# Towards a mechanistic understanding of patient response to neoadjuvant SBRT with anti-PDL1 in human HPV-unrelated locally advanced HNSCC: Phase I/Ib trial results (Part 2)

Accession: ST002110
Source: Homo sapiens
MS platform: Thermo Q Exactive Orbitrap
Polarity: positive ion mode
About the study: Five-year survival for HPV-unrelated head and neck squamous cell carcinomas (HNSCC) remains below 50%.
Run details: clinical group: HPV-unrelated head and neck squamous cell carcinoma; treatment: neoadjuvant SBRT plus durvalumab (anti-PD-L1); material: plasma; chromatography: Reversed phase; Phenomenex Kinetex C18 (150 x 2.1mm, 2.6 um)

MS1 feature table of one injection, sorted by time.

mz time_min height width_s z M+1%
159.084 4.69 2.4e4 2 - -
181.122 4.69 2.2e4 12 - -
250.147 4.69 1.9e4 3 - -
135.945 4.71 2.6e4 26 - -
128.971 4.71 2.5e4 10 - -
173.117 4.71 1.9e4 10 - -
252.174 4.71 2.5e4 18 - -
105.520 4.71 2.5e4 15 - -
88.004 4.71 2.2e4 7 - -
136.022 4.71 1.9e4 3 - -
111.044 4.71 1.9e4 3 - -
211.131 4.74 1.8e4 6 - -
139.039 4.75 2.3e4 16 - -
137.133 4.75 2.0e4 4 - -
167.070 4.75 1.6e4 3 - -
187.931 4.76 3.2e4 8 - -
323.885 4.76 2.9e4 2 - -
97.040 4.76 2.6e4 12 - -
195.138 4.76 2.1e4 11 - -
207.985 4.76 1.8e4 5 - -
139.087 4.77 2.1e4 10 - -
102.536 4.77 2.0e4 3 - -
190.050 4.77 2.4e4 14 - -
127.112 4.77 2.3e4 15 - -
304.891 4.77 2.0e4 5 - -
156.077 4.77 1.8e4 4 - -
99.014 4.78 8.0e4 3 - -
116.524 4.78 2.3e4 3 - -
119.014 4.78 1.6e4 4 - -
100.024 4.78 2.1e4 2 - -
149.988 4.78 1.9e4 7 - -
95.044 4.79 2.4e4 16 - -
201.991 4.80 2.5e4 13 - -
118.527 4.80 2.5e4 10 - -
230.982 4.80 2.3e4 3 - -
204.989 4.80 2.1e4 4 - -
355.012 4.80 1.9e4 3 - -
129.091 4.81 2.4e4 9 - -
107.950 4.81 2.3e4 15 - -
136.925 4.81 2.2e4 11 - -
185.154 4.81 2.1e4 11 - -
83.536 4.81 2.1e4 10 - -
114.073 4.81 2.0e4 5 - -
276.896 4.81 1.9e4 6 - -
324.883 4.81 1.8e4 3 - -
152.036 4.81 1.8e4 6 - -
99.014 4.82 9.7e4 2 - -
129.054 4.82 2.4e4 3 - -
84.960 4.82 1.9e4 8 - -
297.861 4.83 2.1e4 9 - -
136.022 4.84 1.9e4 5 - -
157.994 4.84 2.9e4 3 - -
200.991 4.84 2.4e4 10 - -
144.961 4.84 1.9e4 7 - -
88.004 4.84 1.6e4 2 - -
111.080 4.85 2.0e4 15 - -
135.117 4.86 2.4e4 19 - -
179.990 4.86 1.7e4 2 - -
99.014 4.87 7.7e4 2 - -
181.122 4.87 2.5e4 5 - -
250.147 4.87 2.2e4 5 - -
157.948 4.88 2.1e4 11 - -
132.035 4.89 3.4e4 2 - -
325.220 4.89 2.9e4 9 - -
187.931 4.89 2.5e4 3 - -
121.966 4.89 2.5e4 7 - -
152.036 4.89 2.3e4 3 - -
281.922 4.89 2.2e4 7 - -
173.117 4.89 2.1e4 5 - -
241.216 4.89 2.1e4 16 - -
170.949 4.89 2.1e4 5 - -
207.985 4.89 2.0e4 3 - -
193.999 4.89 1.9e4 7 - -
227.200 4.89 2.5e4 33 - -
250.941 4.89 2.0e4 3 - -
137.133 4.89 1.8e4 5 - -
278.896 4.91 1.7e4 3 - -
99.014 4.92 7.0e4 2 - -
129.091 4.93 1.8e4 6 - -
159.083 4.94 2.3e4 5 - -
114.073 4.94 2.4e4 5 - -
100.024 4.95 1.7e4 4 - -
139.039 4.96 2.2e4 4 - -
113.107 4.97 2.0e4 2 - -
70.492 4.98 1.8e4 3 - -
